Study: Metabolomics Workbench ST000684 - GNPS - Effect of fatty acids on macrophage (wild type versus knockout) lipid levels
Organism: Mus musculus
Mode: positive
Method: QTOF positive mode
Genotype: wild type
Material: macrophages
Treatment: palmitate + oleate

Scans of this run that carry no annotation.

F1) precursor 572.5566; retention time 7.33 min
299.2900	49
313.2728	52
537.5198	100
555.5278	7
572.5570	40

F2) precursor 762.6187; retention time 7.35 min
184.0727	33
577.5172	39
621.6038	100

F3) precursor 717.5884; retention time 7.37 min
326.2778	5
339.2894	91
340.2929	100
353.3040	7
354.3090	7
378.2765	52
379.2803	50
462.2972	6
576.5441	57
699.5484	8

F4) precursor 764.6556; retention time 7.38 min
184.0726	15
264.2697	2
579.5325	17
623.5042	3
623.6120	36
764.6667	100

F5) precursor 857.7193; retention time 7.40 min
184.0733	18
716.6377	5
799.6669	100

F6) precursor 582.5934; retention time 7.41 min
59.0633	19
264.2643	1
280.3238	5
300.2898	2
309.2820	2
506.5325	1
524.5429	3
564.5917	14
582.5942	100

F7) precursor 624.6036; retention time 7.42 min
59.0629	15
101.1077	2
264.2705	3
524.5330	2
525.5374	3
548.5486	3
575.5380	1
607.5257	2
607.5687	1
624.6021	100

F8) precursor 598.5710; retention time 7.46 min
299.2904	33
311.2561	5
327.3182	5
339.2877	31
563.5302	100
581.5433	8
598.5709	77

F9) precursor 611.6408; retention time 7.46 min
311.2581	26
312.2614	31
339.2906	25
340.2927	39
576.5085	100
594.5174	12
611.6420	5

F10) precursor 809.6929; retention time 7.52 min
264.2694	13
265.2720	7
611.5957	11
626.5865	26
628.6046	6
629.6087	42
647.6190	5
750.5808	53
791.6625	100

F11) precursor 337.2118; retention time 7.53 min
59.0625	100
93.0783	5
201.0516	9
254.1471	4
279.0873	9
295.1669	4
337.2095	51

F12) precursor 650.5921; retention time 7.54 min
203.1777	6
269.2264	9
287.2388	11
328.3297	4
329.3261	66
361.2734	22
615.5607	22
632.6594	3
633.5737	24
650.5933	100

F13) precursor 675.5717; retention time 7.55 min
201.1516	14
295.2504	14
313.2430	23
328.3233	100
387.2875	89
577.5084	29
640.5684	20
658.5525	15
658.5838	85
658.6035	15

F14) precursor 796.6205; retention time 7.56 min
184.0715	5
264.2677	11
598.6021	7
616.6001	21
634.6172	4
655.5685	26
737.5405	9
778.6544	41
787.6947	3
796.6184	100

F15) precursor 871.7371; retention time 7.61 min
184.0735	17
813.6862	100
871.7407	14

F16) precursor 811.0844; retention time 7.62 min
184.0733	76
626.5845	14
627.5858	55
628.5883	36
649.6290	19
750.5779	24
751.5817	77
752.5837	100
776.5990	21
787.6704	88

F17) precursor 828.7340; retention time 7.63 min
184.0730	67
185.0752	4
630.6157	4
648.6273	46
666.6393	100
768.5255	14

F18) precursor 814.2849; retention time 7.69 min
184.0726	100
185.0757	31
796.6780	15
812.0876	8

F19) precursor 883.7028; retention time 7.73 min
184.0723	3
301.1494	2
605.4758	7
684.5976	11
823.6324	2
824.6340	2
825.6502	38
826.6694	7
883.6911	100

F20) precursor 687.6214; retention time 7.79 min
313.2662	25
314.2641	22
339.2888	92
340.2927	100
387.2883	17
388.2947	22
391.2857	28
392.2857	33
652.5411	31
670.5500	69

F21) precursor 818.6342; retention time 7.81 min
184.0735	70
185.0771	17
186.0783	7
407.3181	7
633.5829	36
677.6079	100
760.5842	41

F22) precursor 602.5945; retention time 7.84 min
313.2742	68
329.3280	71
567.5573	100
585.5693	9
602.5946	22

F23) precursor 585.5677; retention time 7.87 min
313.2737	100
329.3306	18
551.5029	88
567.5556	60
569.5065	4

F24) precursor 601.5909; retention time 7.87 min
313.2749	53
328.3249	51
329.3283	6
566.5546	100
567.5564	11
584.5622	8
601.5831	50

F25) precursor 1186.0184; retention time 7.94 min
591.4957	37
617.5125	100
1186.0210	42

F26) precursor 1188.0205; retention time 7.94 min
576.5776	5
591.4979	19
592.5004	33
593.5051	16
617.5114	52
618.5161	100
619.5185	63
1188.0264	98

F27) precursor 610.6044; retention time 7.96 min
280.3217	26
313.2743	7
328.3226	15
339.2874	27
574.6129	7
575.5011	7
592.5704	23
592.6235	58
593.5609	12
610.6056	100

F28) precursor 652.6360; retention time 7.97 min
59.0623	20
268.2629	29
286.2747	34
304.2834	12
537.4839	11
537.5213	16
634.6147	100
635.5306	12
635.5791	9
635.6229	11

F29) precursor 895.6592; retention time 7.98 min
301.1411	20
617.5121	100
808.6237	11

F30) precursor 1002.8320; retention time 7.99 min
149.0219	12
167.0334	5
279.1601	7
313.2723	15
339.2885	14
391.2839	100
577.5190	50
595.5330	7
612.5550	65
1002.8215	34

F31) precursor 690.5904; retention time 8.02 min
339.2874	6
340.2912	8
341.3024	7
343.3096	4
389.2958	4
391.3099	5
575.5054	14
655.5608	21
673.5696	38
690.5938	100

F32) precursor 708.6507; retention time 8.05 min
88.0756	3
88.1136	51
184.0765	2
593.5073	5
593.5379	2
593.5822	12
673.6179	3
690.5348	4
708.6516	100

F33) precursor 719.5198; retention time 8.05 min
184.0731	7
321.2103	76
377.2345	12
578.5182	58
604.5358	32
659.4904	100

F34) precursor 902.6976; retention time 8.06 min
184.0731	13
815.6964	41
844.6869	7
885.7090	2
902.6982	100

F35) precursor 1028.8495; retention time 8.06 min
149.0238	11
279.1596	5
339.2904	50
391.2848	83
575.5001	7
603.5325	69
604.5267	5
621.5445	16
638.5724	100
1028.8492	24

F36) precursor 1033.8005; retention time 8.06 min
413.2665	31
643.5254	100
1033.8101	69

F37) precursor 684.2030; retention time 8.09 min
147.0669	2
207.0320	3
221.0848	5
267.0003	3
281.0505	3
341.0196	17
355.0717	10
429.0909	27
475.0059	1
684.2050	100

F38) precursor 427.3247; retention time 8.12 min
118.9194	3
162.9459	20
222.0323	3
264.2685	13
265.2649	3
404.3227	2
418.3226	19
418.8204	5
418.8438	2
427.3279	100

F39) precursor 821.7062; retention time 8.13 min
184.0721	3
608.6270	1
638.6415	6
762.6335	19
821.7011	100

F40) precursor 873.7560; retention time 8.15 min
184.0728	16
815.6985	100
873.7509	17

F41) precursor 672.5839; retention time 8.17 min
295.2422	4
313.2523	11
387.2904	28
389.3064	4
637.5548	30
654.6187	27
655.5661	97
672.5869	100

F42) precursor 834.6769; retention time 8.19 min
361.2741	96
387.2896	13
415.3235	10
448.3541	9
474.3707	100
484.2812	10
632.6367	5
649.5197	7
693.6147	98
805.1434	6

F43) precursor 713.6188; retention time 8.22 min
59.0626	12
341.3057	4
413.3148	2
598.4789	1
612.6121	2
631.5280	4
679.5645	2
696.6253	2
697.5698	4
713.6213	100

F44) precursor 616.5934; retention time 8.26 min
250.2520	4
264.2685	11
313.2748	9
581.5500	100
599.5657	8
616.5985	94

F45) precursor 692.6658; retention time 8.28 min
59.0625	8
301.1411	11
302.1450	8
413.2667	23
414.2701	43
419.3485	6
577.5192	100
657.5747	21
675.5850	24
692.6588	94

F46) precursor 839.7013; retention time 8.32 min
264.2673	4
641.6354	3
654.5583	6
656.6291	4
659.6527	13
677.6624	2
780.6257	9
794.6849	3
821.7013	38
839.6977	100

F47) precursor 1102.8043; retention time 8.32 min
339.2865	13
385.2741	15
603.5332	92
649.5179	60
1067.7583	11
1085.7196	4
1085.7721	18
1102.7917	100

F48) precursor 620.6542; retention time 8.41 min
268.3222	4
279.3166	2
280.3222	47
298.3300	7
590.6552	2
602.6405	7
620.6543	100

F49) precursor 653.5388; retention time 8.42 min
265.2774	1
266.2712	2
267.2807	1
538.4804	2
617.6126	1
633.6311	2
635.6282	15
636.6072	1
645.5655	2
653.5446	100

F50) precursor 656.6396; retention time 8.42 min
329.3282	8
339.2897	43
357.3580	46
367.3242	10
621.6041	100
639.6211	8
656.6395	96

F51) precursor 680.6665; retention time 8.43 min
59.0633	15
381.2997	2
439.2028	2
495.2660	5
551.3309	6
604.6040	5
607.3900	8
620.5054	2
663.4556	28
680.6675	100

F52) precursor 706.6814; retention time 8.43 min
59.0635	24
264.2690	3
605.6074	2
630.6206	11
648.6257	2
704.4362	1
706.6830	100

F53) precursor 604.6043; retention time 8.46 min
252.2679	11
264.2686	100
282.2787	17
574.5934	6
586.5912	26

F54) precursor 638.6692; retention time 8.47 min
280.3216	43
298.3312	5
339.2888	49
523.4736	17
602.6522	7
603.5358	45
620.6555	100
621.5508	6

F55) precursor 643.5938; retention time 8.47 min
340.2919	11
341.2983	13
342.3059	14
343.3104	12
344.3113	7
606.5576	7
607.5541	5
608.5584	100
626.5815	4
643.5933	58

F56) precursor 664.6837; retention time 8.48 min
280.3217	37
298.3326	5
549.4901	6
628.6623	9
646.6716	100

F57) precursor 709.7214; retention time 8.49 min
59.0637	19
88.1133	100
264.2690	13
551.4985	21
586.5883	15
604.6078	54
622.6108	27
632.6182	19
649.5076	11
692.4706	14

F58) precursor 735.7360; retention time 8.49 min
88.1132	26
184.0725	5
264.2690	3
612.6043	2
630.6187	19
648.6295	8
735.7322	100

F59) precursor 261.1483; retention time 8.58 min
54.9938	16
98.9759	100
99.9796	29
124.1137	13
140.0029	17
141.0024	24
141.0406	34
158.9926	23
159.0288	17
160.0330	18

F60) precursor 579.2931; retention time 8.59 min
301.1411	100
579.2938	16

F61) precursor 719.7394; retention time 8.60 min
88.1129	23
184.0715	2
578.5236	20
604.5381	23
605.5397	2
614.6212	3
618.6161	4
621.4867	2
632.6366	11
719.7362	100

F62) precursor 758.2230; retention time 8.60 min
147.0656	1
184.0730	2
221.0824	3
281.0508	16
341.0168	7
355.0720	5
415.0407	4
429.0889	8
503.1061	12
758.2245	100

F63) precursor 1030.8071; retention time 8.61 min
339.2880	16
577.5183	100
603.5325	11
651.5370	5
995.7630	6
1013.7839	11
1030.7990	68

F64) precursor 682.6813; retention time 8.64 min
59.0641	6
553.3375	9
567.5572	12
609.3924	9
619.6020	7
619.6346	14
637.6441	7
647.5773	8
665.4637	55
682.6732	100

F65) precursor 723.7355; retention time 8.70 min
88.1124	26
580.3542	6
607.3881	5
608.5705	8
618.6149	12
625.5141	7
636.6337	9
663.4544	19
706.5057	91
723.7301	100

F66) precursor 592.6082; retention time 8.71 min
252.2692	40
534.3539	7
574.5887	100
575.5504	6

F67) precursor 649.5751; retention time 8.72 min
264.2671	2
265.2728	2
282.2821	1
283.2880	1
364.2890	1
551.5065	11
562.4145	1
613.6158	1
631.6246	18
649.5764	100

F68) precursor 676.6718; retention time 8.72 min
343.2999	15
391.3192	4
417.3372	44
419.3511	10
641.5877	38
659.5992	100

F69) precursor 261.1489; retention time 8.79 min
98.9757	100
99.9799	20
131.0759	7
140.0045	42
141.0026	22
158.9907	17
159.0344	13
160.0361	31
201.0715	15
242.9756	10

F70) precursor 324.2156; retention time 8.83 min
101.0586	7
149.0228	52
205.0878	20
223.1079	18
223.1162	12
264.0012	15
279.1589	44
282.1728	11
289.1651	8
324.2169	100

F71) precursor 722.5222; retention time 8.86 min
88.1136	26
579.3561	9
607.5598	5
634.6530	6
635.6512	16
705.5012	100
722.5156	42

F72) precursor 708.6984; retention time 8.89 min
59.0635	23
264.2675	2
409.3310	1
632.6310	10
650.6400	2
706.4365	1
708.6957	100

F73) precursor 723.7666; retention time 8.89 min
74.0975	19
88.1132	39
264.2676	18
625.5137	11
632.6344	100
635.6550	20
636.6599	19
650.6447	32
663.4589	21
706.4998	86

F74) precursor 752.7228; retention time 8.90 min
102.1292	100
264.2682	25
361.2746	60
392.2927	37
611.5417	33
632.6286	82
633.6434	80
650.6404	26
651.6476	50
735.6376	27

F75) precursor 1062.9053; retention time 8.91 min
413.2664	12
672.6268	100
1062.9194	77

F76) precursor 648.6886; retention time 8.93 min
264.2681	27
280.2623	45
280.3235	37
282.2780	36
298.2741	6
298.3323	6
442.2970	6
612.6100	6
630.6163	100
630.6807	9

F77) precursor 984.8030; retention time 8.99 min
577.5172	23
605.5467	23
984.7991	100

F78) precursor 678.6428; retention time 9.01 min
313.2740	6
337.2724	6
339.2892	22
419.3519	27
421.3658	12
563.5168	14
580.5412	7
643.6011	100
660.6612	22
661.6076	89

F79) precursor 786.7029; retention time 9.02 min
88.1133	9
184.0733	55
207.9967	2
601.5206	7
699.5955	3
786.6981	100

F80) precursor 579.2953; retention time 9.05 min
301.1413	100
579.2906	19

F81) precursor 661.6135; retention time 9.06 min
301.1428	8
346.3385	7
360.3516	6
388.3669	5
419.3492	6
421.3655	7
626.6105	100
643.6087	15
644.6187	8

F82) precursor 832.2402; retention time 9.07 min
221.0836	4
281.0508	7
341.0191	2
355.0698	21
415.0372	3
429.0888	3
503.1114	3
577.1240	2
814.7996	1
832.2421	100

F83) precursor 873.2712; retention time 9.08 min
59.0632	4
184.0737	3
577.5081	1
605.5475	1
688.6351	2
786.6027	11
815.7220	1
855.7734	1
856.7253	2
873.2625	100

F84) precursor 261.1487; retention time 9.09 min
98.9749	100
99.9802	20
140.0046	17
140.0461	18
141.0067	19
159.0284	36
160.0029	31
160.0352	24
200.9699	14
201.0630	19

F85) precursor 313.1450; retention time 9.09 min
91.0549	72
121.0295	4
149.0220	100
205.0850	26
239.0822	5
313.1472	40

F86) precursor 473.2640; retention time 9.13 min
59.0642	12
88.1127	7
301.1341	3
301.1501	3
386.3273	8
413.2686	64
473.2644	100

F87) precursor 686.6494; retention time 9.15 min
149.0238	24
167.0354	5
205.0845	6
279.1592	29
369.3524	6
387.3612	7
391.2831	93
651.6089	22
669.6210	4
686.6450	100

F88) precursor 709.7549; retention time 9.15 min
59.0634	9
88.1131	30
551.5023	50
594.5687	9
622.6575	9
632.6371	8
674.6348	8
691.6955	13
692.6843	11
709.7462	100

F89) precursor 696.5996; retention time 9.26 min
59.0630	4
339.2881	18
397.3701	23
581.5385	9
637.6701	5
661.6136	54
679.6219	4
696.6002	100

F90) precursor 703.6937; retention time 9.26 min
184.0719	68
255.2138	6
340.2906	6
361.2662	5
362.2751	4
605.5505	6
643.6846	13
685.5690	4
685.6687	5
703.6940	100

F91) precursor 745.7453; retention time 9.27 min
88.0756	4
88.1126	43
184.0736	8
603.5208	5
603.5519	5
604.5391	100
605.5294	7
605.5568	8
630.5509	14
729.5829	6

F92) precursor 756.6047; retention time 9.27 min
337.2419	13
389.3092	1
551.4989	1
573.4949	2
674.6088	1
696.5842	22
697.4737	3
721.6518	2
739.6576	11
756.6047	100

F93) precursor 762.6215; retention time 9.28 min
184.0742	12
577.5200	91
680.6178	100
702.6048	6

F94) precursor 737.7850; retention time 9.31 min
102.1279	38
268.3014	3
431.2830	4
432.2844	6
579.5364	6
618.6546	5
636.6653	34
702.5795	22
720.5925	4
737.7842	100

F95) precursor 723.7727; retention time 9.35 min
88.1128	20
607.3924	2
608.5681	3
625.5186	5
636.6674	9
663.4561	8
688.6365	9
705.6942	6
706.6946	2
723.7694	100

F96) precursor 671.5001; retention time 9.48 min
197.0812	52
393.2914	11
532.4996	15
533.0032	8
551.4995	66
573.4877	100
636.6055	11
653.4761	6
653.5016	10
669.3339	9

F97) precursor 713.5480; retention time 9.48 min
197.0808	14
412.3498	1
439.3730	3
440.3839	5
468.4140	2
495.3449	1
496.4489	4
524.4767	2
580.5620	2
713.5491	100

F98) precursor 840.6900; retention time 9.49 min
313.2702	5
549.4861	16
551.5015	60
553.5060	3
566.4829	4
567.4907	6
655.5660	28
763.4961	3
823.7280	6
840.6895	100

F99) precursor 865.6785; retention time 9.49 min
551.5057	12
552.5093	23
565.4826	7
566.4845	17
577.5166	6
578.5258	13
591.4958	48
592.5016	100
594.5247	5
848.7368	72

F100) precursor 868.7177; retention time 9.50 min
551.5029	68
577.5193	100
595.5254	4
833.7550	19
851.7694	21

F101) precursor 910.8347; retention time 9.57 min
551.5020	4
579.5341	2
593.5742	18
603.5351	8
817.5145	1
831.5325	1
875.8306	6
893.7301	4
893.8393	3
910.8220	100

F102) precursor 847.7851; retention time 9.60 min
551.5054	19
574.5189	94
847.7888	100

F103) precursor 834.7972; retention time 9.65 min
59.0624	4
356.0679	4
552.5104	4
561.5346	4
649.5203	8
715.4566	5
747.4866	14
776.6176	6
799.7921	4
834.7970	100

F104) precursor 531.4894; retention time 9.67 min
81.0714	1
123.1158	4
494.9436	5
495.4418	2
495.4668	1
529.7953	1
531.4883	100

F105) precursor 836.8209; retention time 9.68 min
59.0620	3
522.5122	1
651.5347	13
652.5475	4
653.5795	1
769.7598	1
777.6014	1
778.7650	3
801.7667	1
836.8164	100

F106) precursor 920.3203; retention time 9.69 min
221.0835	7
295.1038	6
369.1194	6
603.5347	100
605.5490	5
885.7928	29
903.8112	8
920.3090	52

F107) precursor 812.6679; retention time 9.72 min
184.0733	7
197.0818	18
207.9983	14
521.4968	8
551.5055	18
605.5491	9
627.5339	84
794.6833	17
795.6278	17
812.6666	100

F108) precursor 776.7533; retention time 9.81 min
184.0718	10
300.2894	4
477.4434	7
503.4619	7
520.5087	100
538.5165	26
577.5228	6
661.6129	6
715.4211	5
741.7539	6

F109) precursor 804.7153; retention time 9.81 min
413.2647	39
414.2704	42
521.5123	38
522.5215	100
533.4624	41
540.5360	23
547.4750	23
548.5488	18
575.4998	18
786.7711	68

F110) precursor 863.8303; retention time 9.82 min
88.1124	10
309.2213	21
537.5229	100
577.5176	31
578.5168	8
607.5120	17
621.4908	10
776.7434	7
828.7411	10
846.7140	9

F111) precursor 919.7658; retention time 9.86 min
478.3984	8
493.3878	9
601.5176	24
602.5220	51
603.5320	48
604.5385	91
619.5286	52
620.5324	100
884.7742	37
902.7917	51

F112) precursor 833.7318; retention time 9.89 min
59.0623	4
536.5060	1
547.4750	2
562.5141	2
574.4872	1
577.5234	3
773.4190	2
774.6075	2
815.7894	2
833.7343	100

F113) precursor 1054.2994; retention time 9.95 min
221.0844	3
281.0493	6
341.0175	2
355.0705	12
415.0357	2
429.0860	8
503.1079	5
577.1296	2
1037.2791	2
1054.3009	100

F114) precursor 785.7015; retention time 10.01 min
495.4462	4
496.4432	100
511.4932	31
512.4967	28
539.5239	54
540.5292	61
567.5571	25
568.5612	44

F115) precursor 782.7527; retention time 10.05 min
495.4426	3
508.4883	3
509.4877	48
523.4697	50
524.4734	4
537.5186	48
782.7513	100

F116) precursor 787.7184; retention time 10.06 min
184.0736	9
185.0771	1
498.4596	2
504.5179	1
505.5188	2
531.5320	1
568.5599	1
603.5276	1
785.1903	1
787.7068	100

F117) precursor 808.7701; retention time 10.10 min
509.4841	11
521.4568	2
535.5006	30
536.5142	2
537.5188	43
549.4873	37
550.4907	3
551.5011	2
563.5307	12
808.7671	100

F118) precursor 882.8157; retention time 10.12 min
293.2280	4
311.2383	8
537.4881	100
549.4892	4
551.5021	5
609.4891	34
623.5038	32
800.6856	6
847.7808	5
865.7224	12
